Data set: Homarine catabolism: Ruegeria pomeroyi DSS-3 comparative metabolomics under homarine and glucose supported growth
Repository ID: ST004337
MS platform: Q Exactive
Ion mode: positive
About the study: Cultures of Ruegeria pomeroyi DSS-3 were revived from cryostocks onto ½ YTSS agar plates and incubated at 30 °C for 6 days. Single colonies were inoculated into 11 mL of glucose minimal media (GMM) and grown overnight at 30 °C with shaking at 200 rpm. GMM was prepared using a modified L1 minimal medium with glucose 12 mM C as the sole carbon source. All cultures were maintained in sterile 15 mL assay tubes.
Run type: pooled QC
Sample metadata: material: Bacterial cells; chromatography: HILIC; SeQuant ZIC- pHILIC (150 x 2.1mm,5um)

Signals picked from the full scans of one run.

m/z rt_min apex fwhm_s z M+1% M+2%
140.959 6.25 3.0e4 21 - - -
107.071 6.25 2.7e4 24 - - -
175.140 6.25 2.5e4 7 - - -
171.138 6.26 2.7e4 65 - - -
332.186 6.26 2.7e4 32 - - -
371.327 6.26 2.3e4 10 - - -
258.279 6.26 2.2e4 10 - - -
151.131 6.28 4.1e4 40 - - -
69.045 6.28 2.9e4 11 - - -
142.123 6.28 2.6e4 62 - - -
275.104 6.28 2.3e4 8 - - -
124.076 6.28 2.3e4 24 - - -
424.363 6.28 1.8e4 28 - - -
199.169 6.30 2.4e4 7 - - -
156.138 6.30 2.3e4 27 - - -
195.027 6.31 7.1e4 24 - - -
143.154 6.31 2.5e4 38 - - -
197.128 6.31 2.1e4 33 - - -
493.327 6.31 2.0e4 15 - - -
168.123 6.31 1.8e4 38 - - -
315.301 6.33 5.4e4 76 - - -
148.112 6.33 4.1e4 25 - - -
380.337 6.33 2.2e4 4 - - -
111.081 6.33 1.7e4 39 - - -
182.048 6.33 1.7e4 51 - - -
474.893 6.34 2.0e4 14 - - -
150.091 6.34 1.9e4 7 - - -
115.095 6.36 1.8e4 55 - - -
189.139 6.37 1.8e4 45 - - -
156.102 6.41 4.6e4 109 - - -
396.916 6.57 1.8e4 37 - - -
169.109 6.60 1.6e5 9 - - -
126.066 6.60 1.5e5 4 - - -
113.071 6.60 1.5e5 4 - - -
115.087 6.60 1.5e5 4 - - -
137.082 6.60 1.4e5 4 - - -
154.098 6.60 1.4e5 4 - - -
84.056 6.60 1.4e5 4 - - -
125.082 6.60 1.3e5 4 - - -
151.097 6.60 1.3e5 4 - - -
